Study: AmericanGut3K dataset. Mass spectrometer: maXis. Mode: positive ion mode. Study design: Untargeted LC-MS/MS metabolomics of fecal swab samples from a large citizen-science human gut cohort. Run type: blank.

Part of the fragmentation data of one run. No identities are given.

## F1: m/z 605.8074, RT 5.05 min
605.8055[100] | 529.1600[11] | 373.8657[9] | 567.0741[9] | 600.6796[9] | 477.2389[9] | 521.9612[9] | 525.2582[9] | 406.8706[8] | 576.0614[8] | 429.1935[7] | 560.4579[7] | 564.2263[7] | 141.0929[7] | 503.7728[7] | 570.9818[7] | 596.2925[7] | 390.0887[7] | 596.5802[7] | 184.9880[7] | 577.0726[7] | 348.1363[6] | 393.6580[6] | 434.2998[6] | 464.2545[6] | 86.0956[6] | 233.2224[6] | 293.0376[6]

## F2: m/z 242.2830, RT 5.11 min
242.2860[100] | 199.9777[12] | 85.1017[8] | 158.9559[5] | 178.9731[5] | 208.9193[5] | 205.1941[4] | 96.0894[4] | 133.0628[4] | 133.9888[4] | 159.9656[4] | 183.0037[4] | 231.9273[4] | 140.1746[3] | 179.0002[3] | 217.9641[3] | 177.9836[3] | 160.9669[3] | 119.9573[3] | 158.9849[3] | 205.0136[2] | 170.9065[2]

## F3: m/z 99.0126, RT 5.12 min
87.0043[100] | 77.9986[46] | 90.9482[24] | 82.9979[19] | 88.0077[18] | 97.0058[11] | 99.0123[10] | 74.9545[8] | 93.0026[8] | 80.9947[7] | 78.9991[5]

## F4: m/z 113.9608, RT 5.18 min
113.9634[100] | 90.9473[54] | 100.9433[29] | 108.9577[7] | 102.9451[2] | 74.9345[1]

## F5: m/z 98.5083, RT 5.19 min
87.0042[100] | 77.9994[53] | 96.0101[25] | 82.9984[13] | 78.9966[8] | 90.9496[7] | 96.9988[6] | 88.0033[6] | 89.0004[5] | 86.0051[5]

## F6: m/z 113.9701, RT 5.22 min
90.9475[100] | 100.9426[53] | 91.9462[6] | 101.9403[6] | 102.0092[3] | 108.9567[3] | 92.0014[3] | 91.0036[3] | 90.9194[2] | 103.9446[2] | 90.0053[2]

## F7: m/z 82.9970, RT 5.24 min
77.9977[100] | 75.2991[38]

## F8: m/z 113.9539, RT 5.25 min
100.9431[100] | 90.9473[100] | 100.9101[4] | 83.9741[4] | 94.9446[4] | 91.9469[4] | 103.0070[3] | 108.9560[3] | 99.9573[3]

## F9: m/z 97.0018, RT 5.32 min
87.0039[100] | 77.9992[16] | 76.9990[8] | 77.8822[7] | 86.0080[7] | 97.0019[6]

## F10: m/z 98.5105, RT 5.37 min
87.0037[100] | 96.0089[33] | 77.9984[28] | 97.0073[8] | 82.9954[8] | 81.9763[7] | 90.9460[7] | 83.0775[7]

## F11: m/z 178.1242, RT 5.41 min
178.1221[100] | 119.0501[41] | 91.0543[6] | 120.0498[5] | 134.9507[4]

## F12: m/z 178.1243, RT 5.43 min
178.1226[100] | 119.0470[13] | 150.9491[7] | 89.0594[7] | 95.9713[6] | 91.0437[5] | 152.9519[5] | 113.9516[5] | 96.9394[5] | 114.9639[4] | 137.9658[4] | 125.9634[4] | 135.9277[4] | 168.0016[3]

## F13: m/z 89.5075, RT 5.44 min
87.0039[100] | 77.9987[28] | 82.9974[9] | 86.0055[4] | 88.0044[3]

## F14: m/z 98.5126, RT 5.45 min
87.0040[100] | 96.0114[33] | 77.9987[23] | 82.9986[16] | 88.0035[11] | 78.9994[7] | 89.9445[7] | 95.0131[7] | 81.9970[5] | 77.0020[5]

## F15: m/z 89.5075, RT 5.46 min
87.0040[100] | 77.9987[31] | 82.9962[10]

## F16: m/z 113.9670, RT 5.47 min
113.9639[100] | 90.9468[37] | 100.9439[27] | 108.9577[2] | 81.9964[1] | 82.9553[1] | 91.9496[1] | 110.9476[1] | 105.9323[1]

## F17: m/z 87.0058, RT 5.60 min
87.0040[100] | 77.9991[51] | 77.0020[16] | 82.9934[9] | 81.9995[8] | 76.8714[8]

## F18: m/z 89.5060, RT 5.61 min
87.0040[100] | 77.9990[37] | 82.9957[7] | 86.0069[3]

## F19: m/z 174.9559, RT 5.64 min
133.9265[100] | 151.9387[45] | 132.9297[11] | 86.0987[8] | 173.0630[8] | 169.9488[7] | 145.9879[7] | 126.9691[7] | 149.9393[7] | 167.0482[7] | 135.9279[6] | 163.9304[6] | 138.9630[5] | 113.9622[5] | 141.9862[5] | 134.9276[5] | 156.9703[4]

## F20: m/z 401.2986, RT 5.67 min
377.0007[100] | 115.9600[96] | 356.9939[57] | 367.0020[55] | 133.9691[45] | 367.9951[30] | 377.9991[29] | 116.9685[17] | 134.9698[13] | 229.9222[12] | 247.9163[12] | 345.9942[11] | 336.9840[10] | 74.9322[9] | 134.1254[9] | 373.9623[9] | 296.9687[9] | 368.9944[9] | 267.9470[8] | 395.9724[8] | 125.9906[8] | 232.9192[8] | 331.9584[8] | 378.9937[8] | 186.9557[7] | 254.9272[7] | 354.0345[7] | 107.0441[7]

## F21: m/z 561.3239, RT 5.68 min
561.3295[100] | 527.7619[9] | 311.8188[9] | 260.8484[9] | 540.0776[8] | 559.3923[8] | 411.1472[8] | 292.3449[7] | 459.0861[7] | 305.7778[7] | 182.0396[7] | 366.7570[7] | 221.8692[6] | 524.5132[6] | 404.6982[6] | 300.9643[6] | 491.1610[6] | 500.2212[6] | 303.7590[6] | 476.1197[5] | 484.9192[5] | 490.7701[5] | 512.1364[5] | 518.9884[5] | 415.2374[5] | 417.0623[5] | 432.7911[5] | 559.3119[5]

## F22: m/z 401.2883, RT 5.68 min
115.9597[100] | 366.9999[100] | 401.2917[70] | 356.9976[51] | 377.0026[39] | 133.9696[36] | 346.9949[28] | 367.9955[19] | 357.9942[15] | 378.0079[15] | 316.9838[14] | 245.9360[13] | 393.9796[12] | 229.9210[12] | 212.9130[11] | 265.9467[10] | 368.9921[10] | 347.9962[10] | 254.9245[9] | 335.9861[9] | 331.9529[9] | 351.9594[9] | 116.9581[9] | 74.9319[8] | 289.9344[8] | 311.9479[8] | 226.9128[7] | 227.9282[7]

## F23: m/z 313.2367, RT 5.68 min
313.2331[100] | 248.9076[13] | 141.9575[12] | 123.0863[8] | 311.2102[8] | 256.8296[7] | 271.8315[7] | 165.9751[7] | 74.9364[6] | 142.9582[6] | 156.8879[6] | 174.1342[6] | 200.9822[6] | 192.9221[6] | 225.9144[6] | 233.0350[6] | 297.2499[6] | 171.9407[5] | 249.0242[5] | 268.0936[5] | 293.2015[5] | 279.2374[5] | 114.9663[5] | 230.9388[5] | 266.9118[5] | 281.8653[5] | 186.8980[4] | 239.1119[4]

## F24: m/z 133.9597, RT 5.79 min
123.9630[100] | 133.9594[54] | 110.9109[10] | 92.8998[8] | 128.9274[8] | 105.9553[8] | 89.0641[6] | 92.8795[5]

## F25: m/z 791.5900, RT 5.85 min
791.5973[100] | 520.0000[70] | 729.9597[65] | 117.0905[52] | 582.0131[46] | 732.9203[45] | 729.9204[43] | 377.9805[38] | 211.9350[35] | 734.9526[35] | 594.2291[34] | 713.1264[33] | 261.0130[31] | 730.0133[31] | 753.3969[31] | 150.9569[30] | 246.9172[30] | 288.9279[30] | 539.9987[30] | 568.5948[30] | 725.2578[30] | 626.1839[29] | 195.1021[28] | 434.7868[28] | 475.9659[28] | 712.7170[28] | 730.5060[28] | 748.9399[28]

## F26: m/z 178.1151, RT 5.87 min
119.0484[100] | 155.0383[37] | 104.0276[33] | 150.9468[32] | 120.0545[28] | 131.9589[20] | 153.1681[18] | 91.0543[16]

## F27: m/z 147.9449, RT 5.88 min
123.9642[100] | 133.9597[38] | 124.9657[7] | 134.9647[6] | 105.9541[4] | 124.0019[3] | 88.0369[2] | 100.9458[2]

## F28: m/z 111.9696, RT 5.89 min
111.9684[100] | 88.9508[63] | 106.0164[40] | 88.0028[35] | 97.0124[35] | 79.0005[30] | 89.0018[28] | 100.9450[27] | 90.9880[22] | 100.0144[18] | 82.9976[17] | 98.0081[15] | 93.0028[14] | 87.9095[13] | 77.9972[12] | 90.0009[11] | 96.0080[11] | 90.9468[11]

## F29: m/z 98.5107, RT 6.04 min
87.0037[100] | 97.0095[23] | 77.9982[19] | 96.0126[16] | 88.0026[15]

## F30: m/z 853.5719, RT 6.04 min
853.5840[100] | 812.0031[8] | 247.0251[8] | 339.1556[7] | 244.9224[7] | 295.1707[7] | 747.3645[6] | 323.2588[6] | 89.0812[6] | 79.0246[6] | 534.5762[6] | 634.3452[6] | 849.6495[6] | 533.2498[6] | 700.6601[6] | 781.5016[6] | 189.0196[5] | 503.0370[5] | 591.2962[5] | 714.9641[5] | 159.0984[5] | 350.8008[5] | 633.7103[5] | 511.6776[5] | 590.7365[5] | 775.1011[5] | 389.0500[5] | 622.0261[5]

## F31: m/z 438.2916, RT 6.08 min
438.2877[100] | 354.7038[11] | 154.0740[11] | 175.1368[10] | 117.0911[10] | 274.0475[9] | 271.1599[9] | 280.9112[9] | 205.9709[9] | 265.1328[9] | 260.8101[8] | 351.9716[8] | 359.0751[8] | 173.9778[8] | 232.2142[8] | 361.1801[8] | 377.1608[8] | 254.1029[7] | 176.9710[7] | 83.0414[7] | 387.1311[7] | 398.1689[7] | 431.1439[7] | 363.2252[6] | 169.9494[6] | 354.1756[6] | 391.0216[6] | 391.8402[6]

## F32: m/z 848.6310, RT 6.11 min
848.6390[100] | 764.5070[32] | 641.0170[28] | 764.9633[27] | 790.9761[25] | 319.0087[24] | 344.8089[24] | 99.0836[24] | 142.9967[24] | 173.0321[22] | 224.9921[21] | 733.5494[21] | 755.9138[21] | 120.9664[20] | 377.3050[20] | 559.4572[20] | 787.1644[20] | 704.4473[19] | 726.8737[19] | 744.8723[19] | 175.1080[18] | 782.6608[18] | 830.0618[18] | 97.9462[18] | 371.9730[18] | 781.7554[18] | 182.9382[17] | 300.8977[17]

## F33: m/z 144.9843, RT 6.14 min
121.9660[100] | 131.9612[54] | 144.9817[39]

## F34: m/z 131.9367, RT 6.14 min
121.9648[100] | 90.9025[33] | 108.9121[21] | 118.9074[15] | 86.0958[14] | 113.9620[11] | 90.9346[9] | 87.0035[9] | 104.0115[9] | 122.0162[9] | 90.8863[6] | 126.9225[6] | 119.9106[5]

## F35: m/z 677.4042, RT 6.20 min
677.4058[100] | 623.0056[14] | 631.4152[12] | 501.8873[9] | 239.9656[9] | 640.8146[9] | 230.9859[8] | 427.8866[8] | 675.4665[8] | 154.0573[7] | 87.0444[7] | 352.6641[7] | 552.8690[7] | 395.8048[7] | 634.5189[7] | 256.9086[6] | 367.7830[6] | 464.4418[6] | 644.6328[6] | 625.9982[6] | 587.0476[6] | 487.9108[5] | 674.4575[5] | 477.0169[5] | 615.1823[5] | 650.9835[5] | 198.0826[5] | 230.0661[5]

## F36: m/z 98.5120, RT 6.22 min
87.0040[100] | 77.9972[35] | 96.0102[8] | 82.9965[7] | 90.9428[6]

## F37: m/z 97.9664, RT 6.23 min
87.0040[100] | 96.0096[27] | 77.9988[13] | 82.9965[11] | 86.0073[11] | 90.9502[5] | 78.9988[4] | 77.0003[3]

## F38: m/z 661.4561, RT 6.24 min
661.4476[100] | 145.1025[10] | 493.9788[9] | 619.4028[9] | 622.0297[9] | 384.1755[9] | 641.8457[9] | 306.7722[8] | 330.8023[8] | 597.8444[8] | 442.8203[7] | 525.1832[7] | 619.8767[7] | 357.9538[7] | 382.1664[7] | 162.9568[7] | 603.8769[7] | 219.0106[7] | 305.8537[7] | 412.9453[7] | 209.8998[6] | 218.0112[6] | 360.7471[6] | 430.0937[6] | 439.1604[6] | 539.9304[6] | 585.0574[6] | 607.0643[6]

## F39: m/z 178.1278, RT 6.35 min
119.0470[100] | 141.9725[43] | 116.9729[35] | 121.0656[35] | 131.0010[31] | 134.9567[26]

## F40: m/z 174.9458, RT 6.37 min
133.9259[100] | 151.9376[36] | 132.9373[16] | 92.9007[14] | 125.9679[6] | 150.9420[5] | 152.9402[5] | 164.9817[5]

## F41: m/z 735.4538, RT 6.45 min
735.4572[100] | 552.9204[11] | 631.4086[10] | 691.4451[8] | 402.2408[8] | 87.9282[8] | 156.9876[7] | 689.4333[7] | 553.7575[6] | 609.9517[6] | 716.5395[6] | 142.9404[5] | 146.9545[5] | 457.4120[5] | 586.4043[5] | 663.8536[5] | 341.1936[5] | 444.9890[5] | 618.7991[5] | 641.1993[5] | 646.5314[5] | 678.9669[5] | 117.0895[5] | 515.0217[5] | 675.7036[5] | 192.9467[5] | 690.4511[4] | 622.0211[4]

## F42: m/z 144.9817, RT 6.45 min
121.9661[100] | 131.9615[60] | 144.9810[32] | 123.9642[3] | 132.9633[3] | 103.9559[2]

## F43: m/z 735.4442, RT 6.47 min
735.4537[100] | 629.2634[7] | 631.3958[6] | 289.9475[6] | 138.0030[5] | 732.5096[5] | 221.1159[4] | 671.3603[4] | 710.5293[4] | 720.7384[4] | 161.1260[4] | 249.1663[4] | 424.0015[4] | 689.4727[4] | 283.0193[4] | 463.0127[4] | 651.5779[4] | 325.0163[4] | 354.2080[4] | 589.1680[4] | 437.1752[4] | 643.4155[4] | 685.4344[4] | 691.4504[4] | 693.0896[4] | 158.1497[4] | 210.1909[4] | 250.1619[4]

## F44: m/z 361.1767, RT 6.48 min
361.1769[100] | 341.2503[11] | 249.1203[9] | 359.2671[9] | 262.8351[8] | 301.8304[8] | 209.9384[7] | 247.1612[7] | 137.9538[7] | 339.0265[7] | 192.9379[7] | 227.1270[7] | 212.0151[6] | 218.8695[6] | 219.8713[6] | 115.9674[6] | 208.8411[6] | 225.8817[6] | 282.8677[6] | 296.7832[5] | 299.1300[5] | 167.9504[5] | 321.0740[5] | 342.2487[5] | 239.2400[4]

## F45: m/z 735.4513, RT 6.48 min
735.4508[100] | 689.4546[18] | 87.0433[14] | 669.6320[11] | 712.0632[10] | 631.4332[10] | 158.9779[9] | 498.0890[9] | 418.0306[8] | 696.9945[8] | 133.9665[8] | 257.0192[8] | 285.9208[8] | 311.2367[8] | 347.3609[8] | 532.1877[8] | 631.3927[8] | 632.4127[8] | 386.9946[8] | 532.7178[8] | 617.4266[8] | 623.6453[7] | 235.1685[7] | 656.0787[7] | 380.8446[6] | 675.9106[6] | 696.1312[6] | 230.9393[6]

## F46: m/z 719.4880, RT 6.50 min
719.4934[100] | 212.9931[12] | 190.9911[11] | 602.7606[11] | 680.3611[11] | 717.2677[11] | 477.0643[10] | 675.0798[10] | 504.0582[9] | 649.1870[9] | 271.1518[9] | 616.5309[8] | 678.9940[8] | 199.0803[8] | 297.0134[8] | 316.1822[8] | 401.0589[7] | 424.0989[7] | 538.5416[7] | 647.3709[7] | 705.3408[7] | 717.5779[7] | 572.2745[7] | 653.8961[7] | 693.8981[7] | 321.1114[7] | 530.1614[7] | 413.0370[6]

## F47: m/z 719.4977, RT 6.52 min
719.4923[100] | 716.5557[16] | 630.1729[14] | 315.3741[9] | 115.9571[9] | 555.6588[9] | 225.0353[9] | 459.2948[9] | 635.5332[8] | 533.9922[8] | 594.3408[8] | 344.9586[7] | 380.8014[7] | 387.2462[7] | 635.8102[7] | 697.0128[7] | 322.9659[7] | 503.0053[7] | 647.1639[7] | 361.0621[7] | 211.0040[7] | 585.1842[7] | 577.2979[6] | 618.2029[6] | 465.2781[6] | 588.2970[6] | 636.6368[6] | 656.2236[6]

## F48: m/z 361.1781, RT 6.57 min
361.1745[100] | 359.2051[10] | 303.8355[10] | 353.8044[9] | 189.8903[8] | 281.0257[8] | 159.0149[7] | 162.9531[7] | 192.9820[7] | 221.1108[7] | 319.9866[7] | 330.2476[7] | 115.9579[7] | 212.9921[7] | 258.8538[7] | 299.2556[7] | 313.1875[7] | 235.8379[6] | 316.8797[6] | 317.0111[6] | 337.8071[6] | 77.0051[6] | 179.0012[6] | 222.8459[6] | 247.0725[6] | 321.0518[6] | 337.0846[6] | 209.1219[5]

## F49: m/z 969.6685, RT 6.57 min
969.6772[100] | 197.1940[13] | 123.0988[11] | 84.0886[10] | 231.1100[10] | 965.6984[9] | 369.0567[9] | 700.0217[8] | 762.9005[8] | 922.8779[8] | 205.9412[8] | 599.2455[8] | 243.0684[8] | 300.7791[8] | 681.6657[8] | 793.0571[8] | 100.9440[7] | 166.9365[7] | 363.2664[7] | 433.5139[7] | 256.9297[7] | 740.5099[7] | 638.6834[6] | 755.0493[6] | 871.6259[6] | 910.8716[6] | 465.0187[6] | 908.9824[6]

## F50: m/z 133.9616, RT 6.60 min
123.9633[100] | 133.9612[35] | 122.9659[17] | 92.8980[9] | 110.9128[9] | 106.0661[8] | 115.9805[7] | 124.9628[7] | 126.9701[6] | 92.8830[5]

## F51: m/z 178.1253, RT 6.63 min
178.1218[100] | 119.0511[30] | 134.9596[11] | 99.9480[8] | 135.9111[7] | 119.0125[7] | 153.0989[6] | 130.9625[6] | 122.9482[5] | 161.0822[5] | 166.9861[5] | 158.9466[4]
